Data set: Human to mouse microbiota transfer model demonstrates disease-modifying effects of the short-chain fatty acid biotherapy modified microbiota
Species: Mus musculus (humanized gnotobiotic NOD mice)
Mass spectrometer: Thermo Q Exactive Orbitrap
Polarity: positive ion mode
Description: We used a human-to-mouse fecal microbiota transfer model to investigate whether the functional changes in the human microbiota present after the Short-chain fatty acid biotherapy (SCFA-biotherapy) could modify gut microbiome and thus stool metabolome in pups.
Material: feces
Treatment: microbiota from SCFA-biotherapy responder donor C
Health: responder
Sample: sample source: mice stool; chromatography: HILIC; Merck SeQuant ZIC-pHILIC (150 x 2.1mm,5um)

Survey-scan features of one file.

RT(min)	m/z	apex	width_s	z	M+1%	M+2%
4.01	478.256	3.8e6	24	-	-	-
4.01	271.227	2.4e6	16	-	-	-
4.01	253.217	1.7e6	27	-	-	-
4.01	436.245	1.7e6	18	-	-	-
4.01	590.307	1.3e6	19	-	-	-
4.03	289.238	2.3e6	14	-	-	-
4.03	436.307	1.0e6	14	-	-	-
4.04	478.293	5.4e6	51	-	-	-
4.04	229.144	4.8e6	21	-	-	-
4.04	542.325	3.9e6	50	-	-	-
4.04	506.360	3.4e6	52	-	-	-
4.04	163.133	2.7e6	13	-	-	-
4.04	545.340	2.1e6	57	-	-	-
4.04	316.322	1.8e6	51	-	-	-
4.04	390.322	1.2e6	49	-	-	-
4.04	368.219	1.1e6	19	-	-	-
4.04	505.268	1.1e6	22	-	-	-
4.06	464.314	4.8e6	59	-	-	-
4.06	234.149	3.2e6	21	-	-	-
4.06	344.259	2.8e6	25	-	-	-
4.06	452.277	2.6e6	43	-	-	-
4.06	341.269	2.3e6	42	-	-	-
4.06	502.291	2.3e6	23	-	-	-
4.06	680.518	2.2e6	55	-	-	-
4.06	337.238	2.0e6	70	-	-	-
4.06	323.258	1.8e6	52	-	-	-
4.06	548.297	1.6e6	25	-	-	-
4.06	353.233	1.4e6	58	-	-	-
4.06	367.248	1.1e6	61	-	-	-
4.07	348.275	4.5e6	16	-	-	-
4.07	424.282	2.4e6	53	-	-	-
4.07	518.328	2.2e6	30	-	-	-
4.07	321.243	2.1e6	70	-	-	-
4.07	412.270	1.8e6	60	-	-	-
4.07	508.339	1.7e6	53	-	-	-
4.07	211.133	1.1e6	20	-	-	-
4.07	530.370	1.0e6	9	-	-	-
4.07	373.236	1.0e6	41	-	-	-
4.09	289.213	1.9e6	14	-	-	-
4.09	233.132	1.4e6	32	-	-	-
4.09	334.268	1.2e6	15	-	-	-
4.09	477.358	1.2e6	48	-	-	-
4.10	482.324	4.5e6	55	-	-	-
4.10	286.274	2.6e6	50	-	-	-
4.10	339.253	2.5e6	68	-	-	-
4.10	462.261	2.4e6	50	-	-	-
4.10	608.386	1.4e6	36	-	-	-
4.10	696.429	1.4e6	15	-	-	-
4.10	422.229	1.2e6	20	-	-	-
4.10	509.382	1.1e6	33	-	-	-
4.10	510.387	1.0e6	28	-	-	-
4.12	363.195	3.5e6	28	-	-	-
4.12	466.329	2.6e6	56	-	-	-
4.12	485.327	1.4e6	43	-	-	-
4.12	289.294	1.2e6	47	-	-	-
4.12	479.260	1.2e6	19	-	-	-
4.12	893.562	1.2e6	18	-	-	-
4.13	521.343	5.2e6	52	-	-	-
4.13	349.180	2.7e6	25	-	-	-
4.13	439.301	1.3e6	44	-	-	-
4.13	506.404	1.1e6	22	-	-	-
4.15	503.337	1.4e6	48	-	-	-
4.15	564.361	1.4e6	28	-	-	-
4.15	746.464	1.2e6	10	-	-	-
4.15	375.330	1.2e6	22	-	-	-
4.16	602.310	1.2e6	22	-	-	-
4.18	510.354	3.0e6	47	1	36	-
4.18	438.262	2.0e6	43	-	-	-
4.18	535.317	1.9e6	14	-	-	-
4.18	219.117	1.4e6	17	-	-	-
4.18	341.211	1.2e6	54	-	-	-
4.19	422.311	3.6e6	17	-	-	-
4.19	483.364	2.0e6	50	-	-	-
4.19	476.308	1.8e6	36	-	-	-
4.19	479.297	1.7e6	53	-	-	-
4.21	376.223	2.5e6	33	-	-	-
4.21	362.163	1.7e6	33	-	-	-
4.21	584.332	1.5e6	42	-	-	-
4.22	210.113	3.3e6	21	-	-	-
4.22	346.259	2.7e6	17	-	-	-
4.22	459.383	2.0e6	39	-	-	-
4.22	325.274	1.6e6	70	-	-	-
4.22	425.308	1.6e6	17	-	-	-
4.22	502.354	1.1e6	10	-	-	-
4.24	531.313	2.2e6	44	-	-	-
4.24	465.318	1.7e6	54	-	-	-
4.24	489.358	1.4e6	55	-	-	-
4.24	653.366	1.1e6	21	-	-	-
4.24	298.274	1.1e6	25	-	-	-
4.25	423.362	2.8e6	70	-	-	-
4.25	361.151	2.0e6	15	-	-	-
4.25	355.248	1.7e6	42	-	-	-
4.25	256.264	1.4e6	72	-	-	-
4.25	483.329	1.3e6	55	-	-	-
4.25	343.284	1.2e6	43	-	-	-
4.25	347.261	1.1e6	18	-	-	-
4.25	371.242	1.1e6	8	-	-	-
4.27	244.191	2.6e6	13	-	-	-
4.27	492.270	2.0e6	58	-	-	-
4.27	377.232	1.6e6	26	-	-	-
4.27	307.264	1.4e6	69	-	-	-
4.27	223.097	1.4e6	29	-	-	-
4.27	395.298	1.3e6	23	-	-	-
4.27	226.181	1.3e6	16	-	-	-
4.27	441.202	1.3e6	21	-	-	-
4.27	525.270	1.0e6	23	-	-	-
4.28	481.350	3.6e6	49	-	-	-
4.28	573.294	1.8e6	40	-	-	-
4.28	331.248	1.0e6	14	-	-	-
4.28	149.133	1.0e6	8	-	-	-
4.30	427.266	2.9e6	33	-	-	-
4.30	567.319	2.4e6	25	-	-	-
4.30	467.303	1.3e6	6	-	-	-
4.30	330.239	1.2e6	13	-	-	-
4.30	177.055	1.2e6	41	-	-	-
4.30	283.281	1.1e6	60	-	-	-
4.31	700.337	1.9e6	29	-	-	-
4.33	335.163	3.3e6	20	-	-	-
4.33	507.366	1.9e6	58	-	-	-
4.33	333.182	1.1e6	22	-	-	-
4.33	509.346	1.0e6	17	-	-	-
4.34	205.101	1.4e6	14	-	-	-
4.34	519.330	1.3e6	34	-	-	-
4.34	696.431	1.2e6	7	-	-	-
4.36	615.314	1.3e6	14	-	-	-
4.37	395.243	1.7e6	19	-	-	-
4.37	373.258	1.6e6	24	-	-	-
4.37	432.281	1.5e6	39	-	-	-
4.37	335.222	1.5e6	70	-	-	-
4.37	433.332	1.3e6	74	-	-	-
4.37	639.302	1.1e6	22	-	-	-
4.37	696.421	1.0e6	18	-	-	-
4.39	575.308	1.2e6	34	-	-	-
4.39	218.154	1.1e6	23	-	-	-
4.39	352.119	1.1e6	48	-	-	-
4.39	312.145	1.0e6	9	-	-	-
4.42	357.264	1.6e6	52	-	-	-
4.42	956.573	1.1e6	21	-	-	-
4.43	359.279	1.5e6	52	-	-	-
4.43	471.274	1.2e6	9	-	-	-
4.43	690.371	1.1e6	29	-	-	-
4.45	494.324	3.3e6	44	-	-	-
4.45	498.288	2.7e6	38	1	51	-
4.45	458.371	2.7e6	39	-	-	-
4.45	359.222	2.0e6	60	-	-	-
4.45	487.342	1.5e6	61	-	-	-
4.45	441.201	1.0e6	14	-	-	-
4.46	245.186	5.7e6	14	1	20	-
4.46	439.357	2.7e6	39	-	-	-
4.46	590.309	1.2e6	18	-	-	-
4.46	445.296	1.1e6	19	-	-	-
4.46	473.329	1.1e6	10	-	-	-
4.48	407.202	1.4e6	13	-	-	-
4.48	402.203	1.4e6	30	-	-	-
4.48	306.190	1.3e6	11	-	-	-
4.48	521.300	1.2e6	40	-	-	-
4.48	475.378	1.1e6	23	-	-	-
4.48	378.239	1.1e6	19	-	-	-
4.48	303.191	1.1e6	10	-	-	-
4.48	361.176	1.0e6	6	-	-	-
4.49	155.107	1.1e6	20	-	-	-
4.49	537.325	1.0e6	13	-	-	-
4.51	361.295	1.7e6	28	-	-	-
4.51	624.450	1.2e6	14	-	-	-
4.51	368.243	1.1e6	29	-	-	-
4.52	368.219	1.1e6	27	-	-	-
4.52	342.240	1.1e6	14	-	-	-
4.52	316.224	1.1e6	17	-	-	-
4.54	321.148	3.4e6	13	-	-	-
4.54	455.351	2.7e6	38	-	-	-
4.54	358.132	1.2e6	25	-	-	-
4.54	422.229	1.2e6	23	-	-	-
4.54	395.298	1.1e6	10	-	-	-
4.54	526.294	1.0e6	7	-	-	-
4.55	473.363	2.5e6	20	-	-	-
4.55	191.085	2.2e6	12	-	-	-
4.55	407.280	1.8e6	23	-	-	-
4.55	472.350	1.5e6	14	-	-	-
4.55	879.549	1.4e6	30	-	-	-
4.55	410.255	1.2e6	62	-	-	-
4.57	596.343	1.6e6	29	-	-	-
4.58	310.274	1.4e6	18	-	-	-
4.58	348.146	1.2e6	19	-	-	-
4.58	371.242	1.1e6	35	-	-	-
4.60	125.036	2.2e6	7	-	-	-
4.60	300.202	1.7e6	9	-	-	-
4.60	955.570	1.6e6	29	-	-	-
4.60	362.209	1.3e6	27	-	-	-
4.60	658.412	1.2e6	8	-	-	-
4.61	428.265	4.8e6	50	1	28	-
4.61	652.365	3.0e6	41	-	-	-
4.61	442.284	2.8e6	40	-	-	-
4.61	444.296	1.9e6	19	-	-	-
4.61	375.274	1.9e6	42	-	-	-
4.61	698.322	1.9e6	29	-	-	-
4.61	614.232	1.6e6	35	-	-	-
4.61	519.329	1.2e6	13	-	-	-
4.61	848.566	1.0e6	9	-	-	-
4.63	416.171	3.6e6	10	1	27	-
4.63	231.170	3.5e6	8	-	-	-
4.63	377.290	1.5e6	18	-	-	-
4.63	430.279	1.3e6	33	-	-	-
4.63	255.087	1.2e6	7	-	-	-
4.63	338.123	1.1e6	5	-	-	-
4.63	148.080	1.0e6	20	-	-	-
4.63	529.296	1.0e6	5	-	-	-
4.64	272.113	2.5e6	5	-	-	-
4.64	480.277	1.6e6	33	-	-	-
4.64	437.303	1.2e6	23	-	-	-
4.64	338.160	1.2e6	8	-	-	-
4.66	395.243	1.7e6	28	-	-	-
4.66	239.150	1.5e6	5	-	-	-
4.66	256.176	1.2e6	5	-	-	-
4.67	448.281	3.4e6	17	-	-	-
4.67	561.329	1.5e6	32	-	-	-
4.67	195.123	1.5e6	17	-	-	-
4.67	408.240	1.4e6	10	-	-	-
4.67	386.254	1.4e6	21	-	-	-
4.67	413.251	1.3e6	27	-	-	-
4.67	267.159	1.2e6	12	-	-	-
4.69	607.313	3.8e6	8	1	38	-
4.69	603.303	3.4e6	37	1	40	-
4.69	460.291	3.2e6	5	1	28	-
4.69	411.238	2.8e6	16	-	-	-
4.69	349.259	2.8e6	7	-	-	-
4.69	621.314	2.6e6	50	-	-	-
4.69	402.249	2.3e6	6	-	-	-
4.69	450.296	2.3e6	6	-	-	-
4.69	510.325	1.4e6	8	-	-	-
4.69	331.248	1.3e6	21	-	-	-
4.69	504.293	1.2e6	5	-	-	-
4.70	423.274	5.1e6	6	-	-	-
4.70	468.308	5.1e6	8	-	-	-
4.70	609.328	4.0e6	6	-	-	-
4.70	347.243	2.9e6	7	-	-	-
4.70	412.243	2.8e6	46	-	-	-
4.70	548.291	2.3e6	5	-	-	-
4.70	541.267	2.1e6	6	-	-	-
4.70	329.233	2.0e6	7	-	-	-
4.70	394.228	1.8e6	22	-	-	-
4.70	273.183	1.6e6	17	-	-	-
4.70	378.248	1.6e6	6	-	-	-
4.70	650.339	1.4e6	7	-	-	-
4.70	547.312	1.4e6	8	-	-	-
4.70	334.178	1.4e6	5	-	-	-
4.70	466.291	1.3e6	6	-	-	-
4.70	734.376	1.2e6	6	-	-	-
4.70	589.289	1.1e6	5	-	-	-
4.70	137.096	1.0e6	11	-	-	-
4.70	555.302	1.0e6	6	-	-	-
4.70	704.352	1.0e6	5	-	-	-
4.72	504.264	2.2e6	5	1	44	-
4.72	426.198	1.1e6	15	-	-	-
4.73	393.167	1.1e6	7	-	-	-
4.79	518.351	3.0e6	19	-	-	-
4.79	491.374	1.9e6	9	-	-	-
4.79	517.301	1.6e6	52	-	-	-
4.79	377.268	1.1e6	10	-	-	-
4.81	337.274	3.7e6	13	-	-	-
4.82	279.171	3.3e6	11	-	-	-
4.82	439.357	2.0e6	12	-	-	-
4.84	516.300	3.7e6	11	-	-	-
4.84	244.191	1.3e6	23	-	-	-
4.84	424.245	1.1e6	21	-	-	-
4.84	235.108	1.0e6	5	-	-	-
4.85	471.347	3.7e6	11	-	-	-
4.85	459.383	1.3e6	9	-	-	-
4.85	361.152	1.2e6	10	-	-	-
4.87	586.342	5.3e6	16	1	37	-
4.87	413.174	3.9e6	11	-	-	-
4.87	304.175	3.8e6	9	-	-	-
4.87	180.102	3.6e6	11	-	-	-
4.87	538.281	1.9e6	14	-	-	-
4.87	431.279	1.6e6	13	-	-	-
4.87	405.265	1.2e6	20	-	-	-
4.87	330.238	1.2e6	10	-	-	-
4.87	361.295	1.1e6	12	-	-	-
4.88	391.287	3.2e6	9	-	-	-
4.88	630.300	2.2e6	9	-	-	-
4.88	524.261	2.1e6	17	-	-	-
4.88	316.224	1.7e6	10	-	-	-
4.88	506.250	1.3e6	27	-	-	-
4.88	549.326	1.2e6	8	-	-	-
4.90	373.276	4.0e6	8	-	-	-
4.90	355.264	2.3e6	9	-	-	-
4.90	817.584	2.1e6	5	-	-	-
4.90	357.205	2.1e6	9	-	-	-
4.90	441.225	1.9e6	10	-	-	-
4.90	363.155	1.9e6	45	-	-	-
4.90	504.295	1.7e6	7	-	-	-
4.90	350.208	1.6e6	11	-	-	-
4.90	404.264	1.5e6	25	-	-	-
4.90	477.272	1.4e6	31	-	-	-
4.90	389.270	1.2e6	13	-	-	-
4.91	319.165	5.3e6	7	1	22	-
4.91	407.240	3.6e6	7	-	-	-
4.91	402.249	2.5e6	7	1	34	-
4.91	303.192	2.5e6	10	-	-	-
4.91	460.290	2.4e6	7	-	-	-
4.91	289.178	2.3e6	9	-	-	-
4.91	285.182	2.2e6	8	-	-	-
4.91	313.177	1.9e6	14	-	-	-
4.91	251.165	1.8e6	18	-	-	-
4.91	315.193	1.8e6	14	-	-	-
4.91	379.188	1.7e6	18	-	-	-
4.91	417.203	1.6e6	48	-	-	-
4.91	324.192	1.5e6	10	-	-	-
4.91	532.297	1.3e6	10	-	-	-
4.91	834.610	1.3e6	4	-	-	-
4.91	369.227	1.3e6	37	-	-	-
4.91	575.282	1.3e6	6	-	-	-
4.91	442.198	1.2e6	16	-	-	-
4.91	622.317	1.2e6	30	-	-	-
4.91	650.341	1.2e6	6	-	-	-
4.91	405.167	1.1e6	40	-	-	-
4.91	432.213	1.1e6	8	-	-	-
4.91	292.213	1.0e6	5	-	-	-
4.93	337.177	4.0e6	11	-	-	-
4.93	345.228	3.5e6	7	-	-	-
4.93	364.270	3.4e6	6	-	-	-
4.93	541.266	3.3e6	6	-	-	-
4.93	343.187	3.2e6	10	-	-	-
4.93	334.178	3.2e6	7	-	-	-
4.93	349.259	3.1e6	6	-	-	-
4.93	263.141	2.8e6	8	-	-	-
4.93	353.171	2.6e6	30	-	-	-
4.93	380.218	2.6e6	10	-	-	-
4.93	375.216	2.5e6	12	-	-	-
4.93	347.160	2.4e6	7	-	-	-
4.93	336.193	2.3e6	9	-	-	-
4.93	219.139	2.2e6	6	-	-	-
4.93	332.219	2.2e6	7	-	-	-
4.93	265.155	2.1e6	11	-	-	-
4.93	466.292	2.0e6	5	-	-	-
4.93	359.182	2.0e6	29	-	-	-
4.93	328.222	1.9e6	7	-	-	-
4.93	429.247	1.8e6	5	-	-	-
4.93	232.097	1.8e6	25	-	-	-
4.93	407.182	1.8e6	13	-	-	-
4.93	409.221	1.7e6	13	-	-	-
4.93	522.247	1.7e6	8	-	-	-
4.93	388.187	1.6e6	9	-	-	-
4.93	331.188	1.6e6	18	-	-	-
4.93	373.198	1.6e6	14	-	-	-
4.93	271.166	1.5e6	32	-	-	-
4.93	360.238	1.5e6	10	-	-	-
4.93	427.232	1.5e6	8	-	-	-
4.93	237.149	1.4e6	37	-	-	-
4.93	306.190	1.3e6	16	-	-	-
4.93	351.216	1.3e6	66	-	-	-
4.93	275.186	1.3e6	11	-	-	-
4.93	496.273	1.2e6	7	-	-	-
4.93	283.154	1.2e6	14	-	-	-
4.93	469.307	1.1e6	5	-	-	-
4.93	412.307	1.1e6	5	-	-	-
4.93	267.159	1.1e6	11	-	-	-
4.93	425.288	1.0e6	26	-	-	-
4.93	370.199	1.0e6	13	-	-	-
4.94	231.171	5.5e6	12	-	-	-
4.94	347.243	5.0e6	6	-	-	-
4.94	460.238	4.7e6	5	-	-	-
4.94	378.249	4.6e6	7	1	21	-
4.94	327.218	4.3e6	9	-	-	-
4.94	325.176	3.9e6	9	-	-	-
4.94	393.228	3.8e6	8	-	-	-
4.94	311.222	3.7e6	8	1	31	-
4.94	307.166	3.0e6	8	-	-	-
4.94	504.264	2.7e6	5	-	-	-
4.94	325.200	2.6e6	7	-	-	-
4.94	300.181	2.5e6	7	-	-	-
4.94	444.260	2.4e6	11	-	-	-
4.94	302.208	2.4e6	9	-	-	-
4.94	479.251	2.3e6	8	-	-	-
4.94	365.171	2.2e6	24	-	-	-
4.94	442.317	2.2e6	8	-	-	-
4.94	322.178	2.1e6	10	-	-	-
4.94	548.292	2.1e6	5	-	-	-
4.94	363.238	2.1e6	11	-	-	-
4.94	385.222	2.1e6	11	-	-	-
4.94	209.118	2.1e6	15	-	-	-
4.94	343.212	2.0e6	8	-	-	-
4.94	348.193	2.0e6	7	-	-	-
4.94	300.202	2.0e6	5	-	-	-
4.94	424.208	1.9e6	9	-	-	-
4.94	409.197	1.9e6	13	-	-	-
4.94	317.172	1.8e6	13	-	-	-
4.94	309.181	1.8e6	25	-	-	-
4.94	410.225	1.8e6	9	-	-	-
4.94	393.169	1.8e6	7	-	-	-
4.94	307.191	1.8e6	11	-	-	-
4.94	364.187	1.8e6	24	-	-	-
4.94	227.128	1.7e6	10	-	-	-
4.94	468.253	1.7e6	12	-	-	-
4.94	329.171	1.7e6	8	-	-	-
4.94	367.211	1.6e6	14	-	-	-
4.94	611.267	1.5e6	11	-	-	-
4.94	195.139	1.5e6	8	-	-	-
4.94	450.224	1.5e6	24	-	-	-
4.94	213.149	1.5e6	6	-	-	-
4.94	492.235	1.5e6	10	-	-	-
